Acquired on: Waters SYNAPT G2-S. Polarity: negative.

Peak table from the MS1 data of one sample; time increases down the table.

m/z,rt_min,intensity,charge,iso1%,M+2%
607.226,6.34,1.2e3,-,-,-
315.098,6.34,1.1e3,-,-,-
191.074,6.34,7.4e2,-,-,-
209.039,6.36,6.1e2,-,-,-
267.114,6.36,4.6e2,-,-,-
544.293,6.38,2.8e3,1,28,-
138.020,6.38,7.6e2,-,-,-
239.090,6.38,7.5e2,-,-,-
441.129,6.38,5.2e2,-,-,-
243.124,6.38,4.5e2,-,-,-
897.421,6.39,6.7e2,-,-,-
377.069,6.41,2.9e3,1,15,-
357.214,6.41,7.8e2,-,-,-
470.158,6.44,6.1e2,-,-,-
285.170,6.44,4.2e2,-,-,-
734.211,6.46,1.2e3,-,-,-
283.263,6.46,1.1e3,-,-,-
186.114,6.46,9.6e2,-,-,-
541.335,6.46,9.2e2,-,-,-
802.200,6.46,8.4e2,-,-,-
352.121,6.46,7.5e2,-,-,-
600.264,6.46,5.4e2,-,-,-
870.188,6.46,4.2e2,-,-,-
854.217,6.47,3.3e3,1,37,13
666.223,6.47,1.7e3,1,30,-
922.203,6.47,1.5e3,-,-,-
531.280,6.47,1.1e3,-,-,-
708.214,6.47,1.1e3,1,28,-
990.189,6.47,6.1e2,-,-,-
604.250,6.47,4.9e2,-,-,-
337.123,6.47,4.5e2,-,-,-
350.107,6.47,4.4e2,-,-,-
598.238,6.49,4.1e3,1,39,19
536.264,6.49,3.1e3,1,34,8
574.267,6.49,2.1e3,1,27,-
226.108,6.49,1.8e3,-,-,-
484.272,6.49,1.7e3,1,45,-
848.199,6.49,1.5e3,1,42,19
776.201,6.49,9.7e2,-,-,-
781.219,6.49,8.3e2,-,-,-
916.185,6.49,7.1e2,1,45,-
514.955,6.49,6.6e2,-,-,-
636.190,6.49,6.1e2,-,-,-
499.288,6.49,5.9e2,-,-,-
570.323,6.49,5.9e2,-,-,-
596.245,6.49,5.8e2,-,-,-
721.248,6.49,5.7e2,-,-,-
714.229,6.49,5.3e2,-,-,-
634.240,6.49,4.3e2,-,-,-
638.190,6.49,4.0e2,-,-,-
510.251,6.51,3.9e3,1,42,-
171.103,6.51,2.3e3,-,-,-
708.373,6.51,1.7e3,1,47,-
640.228,6.51,1.6e3,1,31,-
515.439,6.51,1.4e3,-,-,-
515.224,6.51,1.4e3,3,59,-
515.096,6.51,1.3e3,1,54,-
763.377,6.51,1.2e3,-,-,-
682.195,6.51,9.9e2,1,42,-
514.807,6.51,8.1e2,-,-,-
514.594,6.51,7.9e2,-,-,-
356.152,6.51,7.3e2,-,-,-
324.145,6.51,7.1e2,-,-,-
568.202,6.51,5.5e2,-,-,-
656.208,6.51,5.1e2,-,-,-
552.232,6.51,4.8e2,-,-,-
916.195,6.51,4.3e2,1,74,-
626.295,6.52,3.2e3,1,30,-
515.009,6.52,2.8e3,-,-,-
614.207,6.52,2.5e3,1,35,26
1067.525,6.52,2.3e3,1,66,34
515.484,6.52,2.2e3,-,-,-
515.151,6.52,2.1e3,3,50,-
599.258,6.52,1.8e3,-,-,-
516.162,6.52,1.7e3,-,-,-
514.658,6.52,1.6e3,-,-,-
1113.522,6.52,1.6e3,1,61,-
1181.508,6.52,1.3e3,1,54,-
515.732,6.52,8.8e2,-,-,-
613.201,6.52,6.5e2,-,-,-
514.856,6.52,6.4e2,-,-,-
1109.518,6.52,4.9e2,-,-,-
712.226,6.54,3.8e3,1,29,-
514.869,6.54,3.6e3,-,-,-
514.784,6.54,2.8e3,-,-,-
515.925,6.54,2.2e3,-,-,-
780.213,6.54,2.1e3,-,-,-
515.865,6.54,1.6e3,3,49,-
514.827,6.54,1.4e3,-,-,-
654.199,6.54,1.3e3,1,50,-
519.285,6.54,1.1e3,-,-,-
1135.503,6.54,5.1e2,-,-,-
586.271,6.54,4.8e2,-,-,-
720.246,6.56,1.9e3,-,-,-
515.409,6.56,1.4e3,-,-,-
500.266,6.56,1.2e3,1,23,-
788.219,6.56,5.9e2,-,-,-
984.174,6.56,4.5e2,-,-,-
209.039,6.58,1.8e3,-,-,-
513.303,6.58,5.2e2,-,-,-
526.244,6.58,4.3e2,-,-,-
1117.521,6.59,9.6e2,1,56,-
1185.508,6.59,7.5e2,1,48,-
273.063,6.59,5.2e2,-,-,-
464.181,6.62,3.7e3,1,26,-
134.061,6.62,3.2e3,-,-,-
252.087,6.62,3.0e3,-,-,-
486.162,6.62,2.0e3,-,-,-
1115.502,6.62,1.9e3,-,-,-
530.277,6.62,1.7e3,-,-,-
596.219,6.62,1.4e3,1,34,-
642.224,6.62,1.3e3,1,32,-
664.207,6.62,1.2e3,1,35,-
1183.496,6.62,1.1e3,-,-,-
178.051,6.62,1.1e3,-,-,-
732.196,6.62,1.0e3,1,29,-
713.304,6.62,9.5e2,-,-,-
624.280,6.62,9.1e2,1,36,-
550.213,6.62,7.9e2,-,-,-
610.265,6.62,7.3e2,-,-,-
706.198,6.62,7.2e2,-,-,-
513.229,6.62,6.6e2,-,-,-
513.366,6.62,6.3e2,-,-,-
166.911,6.62,4.1e2,-,-,-
570.225,6.64,2.7e3,1,28,51
852.202,6.64,2.1e3,1,36,-
596.221,6.64,1.5e3,1,32,-
534.248,6.64,1.2e3,1,39,-
920.189,6.64,1.2e3,1,38,-
403.088,6.64,9.4e2,-,-,-
638.211,6.64,7.9e2,1,36,29
846.184,6.64,6.8e2,1,46,-
800.186,6.64,6.3e2,-,-,-
236.096,6.64,5.7e2,-,-,-
774.184,6.64,5.5e2,-,-,-
988.172,6.64,5.3e2,-,-,-
224.938,6.66,5.9e2,-,-,-
221.079,6.66,4.3e2,-,-,-
186.113,6.67,1.3e3,-,-,-
368.170,6.67,1.0e3,-,-,-
566.275,6.69,3.7e3,1,28,12
315.098,6.69,1.3e3,1,29,-
380.170,6.69,1.1e3,1,23,-
634.262,6.69,7.7e2,1,58,-
513.334,6.69,6.0e2,-,-,-
318.132,6.69,5.4e2,-,-,-
597.250,6.69,4.1e2,-,-,-
356.152,6.69,4.0e2,-,-,-
515.265,6.71,3.8e3,-,-,-
301.119,6.71,2.2e3,-,-,-
710.210,6.71,1.0e3,-,-,-
778.196,6.71,8.5e2,-,-,-
513.200,6.71,6.4e2,-,-,-
362.088,6.71,6.0e2,-,-,-
193.090,6.71,5.7e2,-,-,-
360.912,6.71,5.1e2,-,-,-
260.092,6.72,2.3e3,-,-,-
279.622,6.72,4.0e2,-,-,-
224.093,6.74,2.7e3,-,-,-
579.240,6.74,2.7e3,-,-,-
239.090,6.74,7.9e2,-,-,-
246.074,6.74,6.7e2,-,-,-
441.129,6.74,5.2e2,-,-,-
255.114,6.74,4.6e2,-,-,-
650.264,6.74,4.4e2,-,-,-
134.061,6.76,3.6e3,-,-,-
139.113,6.76,2.5e3,-,-,-
178.051,6.76,1.9e3,-,-,-
238.108,6.76,1.8e3,-,-,-
417.074,6.76,1.8e3,-,-,-
485.060,6.76,1.6e3,-,-,-
349.086,6.76,1.4e3,-,-,-
171.103,6.76,1.4e3,-,-,-
610.265,6.76,1.3e3,1,56,-
325.126,6.76,1.2e3,-,-,-
169.123,6.76,1.1e3,-,-,-
273.061,6.76,1.0e3,-,-,-
365.053,6.76,8.9e2,-,-,-
553.048,6.76,8.6e2,-,-,-
151.113,6.76,7.0e2,-,-,-
297.065,6.76,6.7e2,-,-,-
193.086,6.76,5.5e2,-,-,-
257.082,6.78,1.2e3,-,-,-
154.948,6.78,8.0e2,-,-,-
584.279,6.78,4.1e2,-,-,-
283.061,6.80,2.1e3,-,-,-
384.934,6.80,2.0e3,-,-,-
242.943,6.80,2.0e3,-,-,-
180.973,6.80,1.9e3,-,-,-
378.917,6.80,1.3e3,-,-,-
530.259,6.80,1.3e3,1,33,-
528.299,6.80,5.2e2,1,54,-
316.947,6.82,2.6e3,1,12,-
452.922,6.82,1.4e3,-,-,-
876.408,6.82,1.1e3,1,67,-
146.961,6.82,9.7e2,-,-,-
309.100,6.82,8.0e2,-,-,-
338.161,6.82,7.6e2,-,-,-
450.881,6.82,5.7e2,-,-,-
304.913,6.82,5.5e2,-,-,-
560.226,6.82,5.1e2,-,-,-
308.098,6.82,4.7e2,-,-,-
150.916,6.82,4.1e2,-,-,-
335.101,6.84,3.9e3,-,-,-
403.088,6.84,3.4e3,-,-,-
564.259,6.84,2.5e3,1,37,-
492.242,6.84,2.2e3,1,32,-
361.140,6.84,1.4e3,1,23,-
251.093,6.84,1.4e3,-,-,-
588.896,6.84,7.3e2,-,-,-
285.126,6.84,5.8e2,-,-,-
518.868,6.84,5.7e2,-,-,-
632.247,6.84,5.1e2,-,-,-
494.257,6.86,3.3e3,1,31,-
543.279,6.86,2.1e3,-,-,-
570.308,6.86,1.7e3,1,30,-
310.930,6.86,1.2e3,-,-,-
316.122,6.86,8.9e2,-,-,-
333.170,6.86,7.2e2,-,-,-
388.190,6.86,6.4e2,-,-,-
583.267,6.86,6.2e2,-,-,-
571.310,6.86,5.2e2,-,-,-
296.615,6.86,4.7e2,-,-,-
102.957,6.86,4.4e2,-,-,-
562.244,6.86,4.1e2,-,-,-
612.280,6.87,2.7e3,1,42,-
291.082,6.87,2.5e3,-,-,-
183.102,6.87,1.5e3,-,-,-
359.068,6.87,1.4e3,-,-,-
139.113,6.87,1.3e3,-,-,-
272.091,6.87,1.3e3,-,-,-
317.630,6.87,9.4e2,-,-,-
680.265,6.87,8.2e2,-,-,-
318.131,6.87,7.6e2,-,-,-
413.036,6.87,6.4e2,-,-,-
748.255,6.87,5.9e2,-,-,-
495.044,6.87,4.2e2,-,-,-
324.119,6.89,2.2e3,-,-,-
648.243,6.89,6.0e2,-,-,-
298.943,6.89,6.0e2,-,-,-
292.926,6.89,4.0e2,-,-,-
342.057,6.91,2.4e3,-,-,-
677.351,6.91,2.2e3,-,-,-
561.308,6.91,1.1e3,-,-,-
356.154,6.91,9.5e2,-,-,-
283.107,6.91,3.9e2,-,-,-
702.248,6.92,3.4e3,-,-,-
423.274,6.92,1.7e3,-,-,-
569.312,6.92,1.7e3,-,-,-
556.247,6.92,1.4e3,-,-,-
628.244,6.92,1.4e3,-,-,-
838.221,6.92,1.4e3,-,-,-
696.231,6.92,1.3e3,-,-,-
359.185,6.92,1.1e3,-,-,-
332.635,6.92,6.3e2,-,-,-
558.240,6.92,6.0e2,-,-,-
553.333,6.92,5.9e2,-,-,-
764.216,6.92,5.7e2,-,-,-
582.238,6.92,4.6e2,-,-,-
543.261,6.92,4.3e2,-,-,-
652.259,6.94,2.2e3,-,-,-
464.183,6.94,1.6e3,-,-,-
708.214,6.94,1.1e3,-,-,-
642.225,6.94,6.0e2,-,-,-
923.204,6.94,4.9e2,-,-,-
1033.537,6.94,4.1e2,-,-,-
802.206,6.94,4.1e2,-,-,-
598.237,6.96,3.4e3,1,24,9
515.833,6.96,2.6e3,-,-,-
626.296,6.96,1.7e3,1,35,-
666.222,6.96,1.6e3,-,-,-
720.246,6.96,1.3e3,1,23,-
599.256,6.96,9.3e2,-,-,-
1177.495,6.96,7.3e2,-,-,-
559.292,6.96,7.0e2,-,-,-
781.218,6.96,4.2e2,-,-,-
1067.522,6.99,2.4e3,1,72,32
1113.519,6.99,2.0e3,-,-,-
614.207,6.99,1.6e3,1,34,-
1109.513,6.99,1.0e3,1,47,50
1181.506,6.99,8.5e2,1,58,-
1135.508,6.99,8.3e2,1,51,-
490.224,6.99,5.7e2,-,-,-
333.129,6.99,4.0e2,-,-,-
515.083,7.00,3.6e3,-,-,-
644.240,7.00,3.2e3,1,35,-
515.529,7.00,2.9e3,-,-,-
515.106,7.00,2.6e3,-,-,-
536.265,7.00,2.1e3,1,26,-
640.227,7.00,1.5e3,1,31,-
568.201,7.00,1.2e3,1,48,59
487.236,7.00,7.1e2,-,-,-
338.159,7.00,5.0e2,-,-,-
162.056,7.00,4.7e2,-,-,-
672.239,7.00,3.9e2,-,-,-
854.216,7.02,2.3e3,1,51,14
712.227,7.02,1.7e3,1,38,-
780.213,7.02,1.3e3,-,-,-
848.200,7.02,9.3e2,-,-,-
552.231,7.02,8.8e2,-,-,-
185.119,7.02,8.7e2,-,-,-
667.229,7.02,6.0e2,-,-,-
710.213,7.02,5.7e2,-,-,-
694.281,7.02,4.8e2,-,-,-
534.215,7.02,4.4e2,-,-,-
329.114,7.04,2.6e3,1,23,-
369.228,7.04,1.3e3,-,-,-
922.203,7.04,1.1e3,-,-,-
734.211,7.04,9.5e2,-,-,-
518.318,7.04,9.1e2,-,-,-
324.620,7.04,8.6e2,-,-,-
776.201,7.04,6.4e2,-,-,-
677.351,7.06,3.4e3,1,37,-
325.163,7.06,2.0e3,-,-,-
647.342,7.06,1.9e3,-,-,-
423.274,7.06,1.9e3,1,26,-
569.308,7.06,1.2e3,-,-,-
301.119,7.06,1.1e3,-,-,-
271.154,7.06,6.8e2,-,-,-
663.374,7.06,6.7e2,-,-,-
291.090,7.06,5.4e2,-,-,-
251.095,7.06,5.0e2,-,-,-
179.028,7.07,3.9e3,-,-,-
267.113,7.07,2.8e3,1,21,-
271.109,7.07,2.0e3,-,-,-
253.098,7.07,2.0e3,-,-,-
491.257,7.07,5.4e2,-,-,-
359.185,7.07,5.1e2,-,-,-
746.340,7.07,4.2e2,-,-,-
464.181,7.09,2.9e3,1,24,-
501.321,7.09,2.9e3,1,39,-
709.376,7.09,1.3e3,-,-,-
578.240,7.09,1.2e3,1,40,-
500.279,7.09,1.0e3,-,-,-
600.220,7.09,8.7e2,1,41,-
668.210,7.09,5.0e2,-,-,-
298.941,7.09,4.3e2,-,-,-
566.274,7.11,3.8e3,-,-,-
271.061,7.11,3.0e3,-,-,-
632.247,7.11,1.2e3,1,33,-
700.233,7.11,9.2e2,-,-,-
318.135,7.11,7.4e2,-,-,-
634.261,7.11,7.3e2,1,46,-
532.233,7.11,7.2e2,-,-,-
634.225,7.11,5.8e2,-,-,-
768.220,7.11,4.7e2,-,-,-
544.257,7.12,3.9e3,1,33,10
271.625,7.12,2.6e3,2,28,-
566.239,7.12,2.0e3,-,-,-
702.245,7.12,7.1e2,-,-,-
687.255,7.12,6.1e2,-,-,-
503.336,7.12,5.1e2,-,-,-
290.143,7.12,4.2e2,-,-,-
396.884,7.14,2.5e3,1,19,-
415.196,7.14,1.3e3,-,-,-
547.293,7.14,8.3e2,1,41,-
288.622,7.14,6.8e2,-,-,-
437.180,7.14,6.4e2,-,-,-
450.881,7.14,6.2e2,-,-,-
401.217,7.14,5.5e2,-,-,-
403.088,7.14,5.4e2,-,-,-
180.973,7.17,1.9e3,1,22,-
647.341,7.17,1.8e3,-,-,-
519.332,7.17,1.6e3,-,-,-
675.336,7.17,9.9e2,-,-,-
316.122,7.17,4.7e2,-,-,-
238.931,7.17,4.3e2,-,-,-
677.352,7.19,3.8e3,1,36,12
745.338,7.19,1.7e3,-,-,-
569.307,7.19,1.5e3,-,-,-
487.304,7.19,1.5e3,1,23,-
361.140,7.19,1.4e3,-,-,-
146.961,7.19,8.9e2,-,-,-
622.301,7.19,7.8e2,-,-,-
345.170,7.19,7.3e2,-,-,-
415.232,7.19,7.2e2,-,-,-
555.292,7.19,5.0e2,-,-,-
569.330,7.20,3.5e3,1,16,-
499.304,7.20,1.3e3,1,40,-
637.319,7.20,9.4e2,-,-,-
263.877,7.20,5.6e2,-,-,-
446.904,7.20,5.3e2,-,-,-
248.960,7.22,4.0e3,-,-,-
429.189,7.22,3.5e3,-,-,-
501.321,7.22,3.5e3,1,32,-
532.288,7.22,1.9e3,1,35,-
497.176,7.22,8.4e2,-,-,-
629.295,7.22,6.7e2,-,-,-
235.100,7.22,4.7e2,-,-,-
503.303,7.22,4.2e2,-,-,-
561.309,7.24,3.9e3,-,-,-
464.182,7.24,1.1e3,-,-,-
452.180,7.24,7.5e2,-,-,-
596.284,7.24,5.8e2,1,51,-
481.315,7.24,5.5e2,-,-,-
423.274,7.24,5.2e2,-,-,-
265.875,7.24,5.0e2,-,-,-
157.012,7.24,4.2e2,-,-,-
528.299,7.26,4.3e3,1,31,10
316.947,7.26,2.8e3,-,-,-
